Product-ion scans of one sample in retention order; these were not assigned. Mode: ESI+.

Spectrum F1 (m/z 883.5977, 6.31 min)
STRONG: 883.5964 | WEAK: 881.6618; 881.5786; 881.4971; 880.6436; 879.6411; 267.1684

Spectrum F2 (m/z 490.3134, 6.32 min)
STRONG: 490.3104; 487.3599 | MEDIUM: 488.3631; 487.8074; 487.3061; 133.0852; 89.0583 | WEAK: 488.8041; 488.2999; 486.3225; 479.8331; 479.3157; 395.2245; 254.1407; 232.1284; 221.1387; 210.1159; 188.1003; 177.1099; 166.0878; 155.0995; 124.0795

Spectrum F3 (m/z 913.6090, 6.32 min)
STRONG: 913.6080 | WEAK: 910.6607; 909.6526; 133.0861

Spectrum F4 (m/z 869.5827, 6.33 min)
STRONG: 869.5821 | WEAK: 866.6316; 865.6307

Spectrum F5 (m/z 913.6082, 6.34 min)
STRONG: 913.6077 | WEAK: 910.6586; 909.6543; 133.0837; 89.0577

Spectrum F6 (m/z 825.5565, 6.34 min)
STRONG: 825.5557 | WEAK: 822.6098; 821.6012

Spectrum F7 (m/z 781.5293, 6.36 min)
STRONG: 781.5292 | WEAK: 778.5774; 777.5771

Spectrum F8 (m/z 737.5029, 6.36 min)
STRONG: 737.5024

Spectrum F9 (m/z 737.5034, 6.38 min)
STRONG: 737.5031 | WEAK: 734.5544; 733.5519

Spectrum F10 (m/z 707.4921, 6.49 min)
STRONG: 707.4919

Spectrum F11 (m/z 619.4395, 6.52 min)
STRONG: 619.4397 | WEAK: 540.0066

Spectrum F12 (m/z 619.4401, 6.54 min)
STRONG: 619.4399 | WEAK: 558.0136; 540.0024

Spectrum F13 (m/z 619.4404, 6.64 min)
STRONG: 619.4398 | WEAK: 540.0076

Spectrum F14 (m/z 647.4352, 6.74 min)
STRONG: 647.4323 | WEAK: 645.4528; 645.4104; 644.4833; 644.4160; 643.4177; 467.2896; 461.2315; 459.8412; 419.2325; 392.7892; 377.3322; 317.2114; 276.1731; 270.3159; 256.2435; 255.2356; 215.1344; 191.1992; 178.1141; 155.1394; 133.0886

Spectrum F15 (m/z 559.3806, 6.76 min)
STRONG: 559.3823 | WEAK: 557.3911; 556.3839; 534.2506; 370.7421; 352.7646; 304.1591; 257.2386; 255.2302; 253.1679; 217.1036; 213.1175; 201.1515; 177.1616; 169.0820; 141.1624; 135.0890; 133.0819; 117.0888; 96.0853; 89.0597; 87.0461

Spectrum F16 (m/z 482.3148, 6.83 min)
STRONG: 482.3131; 465.3777 | MEDIUM: 479.3871; 283.1711; 243.1429; 133.0903 | WEAK: 480.3367; 480.3059; 479.4351; 467.3875; 466.3888; 315.3044; 310.3155; 221.1389; 199.1196; 189.1687; 177.1065; 174.0695; 173.1250; 141.1622; 89.0624; 87.0425

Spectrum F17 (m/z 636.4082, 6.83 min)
STRONG: 636.4051; 634.4493; 633.4503; 184.0719 | WEAK: 633.9261; 633.3149; 626.4261; 625.9135; 625.4191; 364.2042; 333.1765; 329.2959; 248.1439; 236.1818; 221.1404; 183.0781; 177.1131; 133.0826; 122.0641; 117.0884; 86.0990

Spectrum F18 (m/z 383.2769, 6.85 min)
STRONG: 383.2770 | WEAK: 381.4339; 381.3303; 381.2715; 377.1782; 364.2117; 337.1613; 307.2657; 284.1802; 283.2599; 264.1981; 256.0305; 229.1301; 165.0329; 144.1116; 129.0669; 127.0812; 112.0372; 103.0164; 95.0858; 93.0697; 85.0309

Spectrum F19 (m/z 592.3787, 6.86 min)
STRONG: 592.3795 | MEDIUM: 590.4287; 589.4285 | WEAK: 590.5372; 590.5068; 590.4048; 589.8981; 581.8836; 581.3878; 483.2820; 282.2817; 281.2975; 221.1412; 210.1139; 177.1119; 133.0878; 127.1490; 89.0604

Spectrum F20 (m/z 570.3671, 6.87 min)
STRONG: 570.3661 | WEAK: 568.3873; 567.8858; 567.4909; 567.4319; 567.3573; 559.8807; 559.3784; 537.3566; 371.2243; 285.2767; 276.1526; 221.1403; 210.1169; 199.1296; 188.1009; 177.1134; 166.0910; 134.0898; 133.0865; 89.0582; 80.0522

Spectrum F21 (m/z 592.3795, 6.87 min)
STRONG: 592.3799; 590.4314; 589.4280 | MEDIUM: 411.3613 | WEAK: 590.8685; 589.9057; 581.3865; 188.1023; 133.0840

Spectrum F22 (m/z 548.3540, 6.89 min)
STRONG: 548.3541 | MEDIUM: 545.3994 | WEAK: 546.3920; 545.8779; 545.4705; 545.3564; 538.3651; 537.8672; 537.3638; 440.2557; 439.2517; 393.3470; 352.7530; 276.1516; 221.1400; 210.1156; 199.1225; 177.1119; 166.0897; 133.0842; 89.0585; 85.0994

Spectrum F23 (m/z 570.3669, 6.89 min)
STRONG: 570.3676 | WEAK: 568.4579; 568.3968; 568.3601; 567.8837; 567.3598; 560.3760; 559.3618; 537.3783; 462.2657; 461.2722; 308.2260; 276.1532; 254.1438; 233.1357; 232.1331; 221.1410; 177.1134; 166.0909; 141.1611; 133.0880; 89.0583

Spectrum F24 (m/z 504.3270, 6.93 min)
STRONG: 504.3272 | WEAK: 502.3696; 501.8462; 501.3712; 501.3238; 493.8359; 493.3353; 395.7268; 395.2255; 391.1944; 373.2056; 276.1566; 254.1424; 232.1270; 210.1166; 188.1025; 177.1122; 166.0887; 144.0765; 133.0849; 89.0584; 85.1022

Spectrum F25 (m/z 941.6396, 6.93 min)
STRONG: 941.6387 | WEAK: 938.6896; 937.6887

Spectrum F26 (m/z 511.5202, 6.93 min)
STRONG: 256.2638 | MEDIUM: 257.2662 | WEAK: 490.7965; 368.3285; 237.1584; 113.0710

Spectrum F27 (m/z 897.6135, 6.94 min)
STRONG: 897.6131 | WEAK: 894.6614; 893.6575; 421.3387

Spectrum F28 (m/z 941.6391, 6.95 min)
STRONG: 941.6397 | WEAK: 938.6802; 937.6920

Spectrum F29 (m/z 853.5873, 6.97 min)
STRONG: 853.5873 | WEAK: 850.6393; 849.6341

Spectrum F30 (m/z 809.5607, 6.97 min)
STRONG: 809.5607 | WEAK: 806.6116; 805.6097

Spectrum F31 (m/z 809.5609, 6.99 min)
STRONG: 809.5605 | WEAK: 806.6137; 805.6093

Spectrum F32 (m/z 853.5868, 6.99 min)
STRONG: 853.5870 | WEAK: 850.6437; 849.6387

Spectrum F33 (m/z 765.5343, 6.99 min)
STRONG: 765.5345 | WEAK: 761.5820; 435.3577

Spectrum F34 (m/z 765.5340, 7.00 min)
STRONG: 765.5344 | WEAK: 762.5839; 761.5821; 435.3533

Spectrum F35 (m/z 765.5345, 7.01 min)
STRONG: 765.5344 | WEAK: 762.5844; 761.5809; 435.3542

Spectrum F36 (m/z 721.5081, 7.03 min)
STRONG: 721.5079 | WEAK: 718.5573; 717.5572

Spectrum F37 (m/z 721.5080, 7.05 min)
STRONG: 721.5074

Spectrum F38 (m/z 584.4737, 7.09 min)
STRONG: 584.4738; 567.4465 | MEDIUM: 568.4506; 133.0849; 89.0591 | WEAK: 569.4540; 523.4227; 371.2277; 329.3046; 285.2797; 221.1364; 177.1123

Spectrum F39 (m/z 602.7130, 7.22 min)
STRONG: 602.7067 | MEDIUM: 89.0586 | WEAK: 601.0538; 600.7028; 599.4122; 596.0496; 595.7108; 595.3828; 377.2154; 369.2445; 366.2706; 276.1546; 232.1258; 221.1356; 210.1157; 188.1035; 177.1097; 168.1062; 166.0864; 144.0765; 133.0849; 124.0797

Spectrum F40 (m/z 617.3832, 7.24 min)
STRONG: 617.3848 | MEDIUM: 540.0034; 477.9890; 475.9933; 455.9909; 413.9796; 393.9681; 331.9507; 245.9356; 89.0600 | WEAK: 615.7289; 615.4254; 558.0207; 373.9677; 290.9246; 289.9415; 274.9290; 269.9362; 267.9412; 247.9302; 210.1153; 133.0853

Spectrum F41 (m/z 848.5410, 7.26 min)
STRONG: 848.5400 | MEDIUM: 846.5674; 846.0621 | WEAK: 845.5735; 845.5222; 838.0433; 837.5409; 815.5331; 595.3238; 424.3546; 357.3338; 309.1926; 284.2684; 283.2637; 221.1365; 177.1135; 158.0892; 144.0752; 133.0845; 89.0574

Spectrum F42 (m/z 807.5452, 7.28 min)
STRONG: 807.5447; 805.5167; 805.0154; 804.5132 | MEDIUM: 806.0181

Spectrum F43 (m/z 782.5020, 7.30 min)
STRONG: 782.5007 | MEDIUM: 780.5245; 780.0231 | WEAK: 779.5478; 779.4971; 772.0129; 771.5197; 283.2664; 265.1606; 177.1114; 133.0848; 89.0598

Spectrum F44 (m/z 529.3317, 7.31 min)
STRONG: 529.3303 | MEDIUM: 527.3281; 89.0583 | WEAK: 527.6552; 527.3717; 525.2836; 522.0202; 370.3284; 369.3318; 333.1897; 309.2809; 265.1397; 254.1366; 210.1127; 188.1029; 177.1127; 168.1050; 166.0897; 144.0772; 133.0844; 124.0840; 85.1000

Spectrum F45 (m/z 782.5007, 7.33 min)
STRONG: 782.5007 | MEDIUM: 780.5306; 780.0229; 779.5516 | WEAK: 772.0166; 771.5101; 751.0031; 750.4727; 749.9981; 749.4960; 419.3235; 391.2874; 344.2523; 300.2281; 283.2619; 276.1562; 210.1147; 177.1119; 144.0769; 133.0864; 117.0896; 89.0593

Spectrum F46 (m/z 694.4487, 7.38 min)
STRONG: 694.4478 | MEDIUM: 691.9692 | WEAK: 692.4741; 691.4988; 691.4420; 684.4612; 683.9549; 683.4567; 661.9401; 661.4395; 377.2149; 265.1649; 243.1508; 232.1290; 221.1379; 188.1034; 177.1104; 166.0878; 144.0767; 133.0851; 89.0584; 85.1024

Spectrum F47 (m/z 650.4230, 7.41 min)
STRONG: 650.4212 | WEAK: 648.4481; 647.9436; 647.4688; 647.4159; 640.4332; 639.9309; 639.4297; 527.3062; 344.2557; 333.1870; 313.3079; 265.1642; 243.1494; 232.1310; 221.1391; 199.1216; 188.1029; 177.1095; 133.0848; 117.0924; 89.0589

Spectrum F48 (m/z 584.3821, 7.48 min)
STRONG: 584.3827 | WEAK: 582.4129; 581.9036; 581.3772; 573.8925; 573.3904; 551.3783; 461.2618; 439.7602; 344.7552; 344.2538; 322.2379; 313.3096; 276.1561; 232.1291; 210.1178; 188.1041; 177.1114; 166.0909; 144.0769; 133.0865; 89.0586

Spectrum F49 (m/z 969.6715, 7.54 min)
STRONG: 969.6705 | WEAK: 967.7263; 966.7283; 965.7207

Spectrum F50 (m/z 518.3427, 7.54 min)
STRONG: 518.3422 | MEDIUM: 309.2782 | WEAK: 516.3812; 516.3519; 515.8739; 515.3810; 515.3315; 507.3539; 503.4046; 395.2286; 313.2722; 310.2812; 276.1542; 232.1260; 188.0989; 177.1124; 166.0920; 146.0932; 144.0762; 133.0870; 89.0589; 85.1021

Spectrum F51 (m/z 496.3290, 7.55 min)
STRONG: 496.3297 | WEAK: 493.8558; 493.3241; 485.8412; 485.3442; 483.3468; 395.3611; 374.2131; 373.2136; 276.1454; 254.1388; 243.1223; 188.1118; 177.1034; 166.0940; 157.1165; 144.0784; 133.0865; 117.0859; 90.0625; 89.0585; 85.0995

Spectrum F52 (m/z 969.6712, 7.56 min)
STRONG: 969.6710 | WEAK: 967.6964; 967.6498; 966.7182; 966.6370; 965.7087; 965.6349; 177.1110

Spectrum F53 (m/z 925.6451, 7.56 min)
STRONG: 925.6445 | WEAK: 923.6941; 922.6936; 922.0096; 921.6921

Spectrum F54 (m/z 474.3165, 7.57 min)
STRONG: 474.3167 | WEAK: 472.3647; 471.3510; 471.3055; 463.3278; 357.3513; 351.2018; 349.2713; 309.2802; 254.1417; 210.1150; 192.1750; 191.1422; 188.1017; 177.1120; 155.0979; 144.0764; 133.0860; 117.0944; 102.0687; 89.0601; 85.1008

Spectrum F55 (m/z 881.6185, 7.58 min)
STRONG: 881.6181 | WEAK: 878.6618; 877.6636

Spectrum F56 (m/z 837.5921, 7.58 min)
STRONG: 837.5923 | WEAK: 834.6445; 833.6389

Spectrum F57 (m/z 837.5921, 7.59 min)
STRONG: 837.5917 | WEAK: 834.6348; 833.6393

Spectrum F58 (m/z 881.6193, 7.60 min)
STRONG: 881.6190 | WEAK: 879.6043; 878.6650; 877.6647

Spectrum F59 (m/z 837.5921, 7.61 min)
STRONG: 837.5922 | WEAK: 834.6373; 833.6431

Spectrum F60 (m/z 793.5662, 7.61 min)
STRONG: 793.5657 | WEAK: 790.6194; 789.6120

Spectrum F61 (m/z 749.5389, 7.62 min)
STRONG: 749.5394 | WEAK: 747.5381; 747.4734; 746.5930; 746.4823; 745.9824; 133.0866; 89.0579

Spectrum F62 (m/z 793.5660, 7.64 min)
STRONG: 793.5662 | WEAK: 790.6143; 789.6126; 133.0847

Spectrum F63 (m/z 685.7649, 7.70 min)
STRONG: 685.7629 | MEDIUM: 684.1115; 683.7753 | WEAK: 683.9457; 683.5321; 683.4539; 682.9655; 682.7762; 682.4390; 678.7744; 678.4321; 678.1012; 353.1984; 221.1387; 210.1177; 199.1239; 188.0959; 177.1109; 144.0745; 133.0850; 111.1161; 89.0579
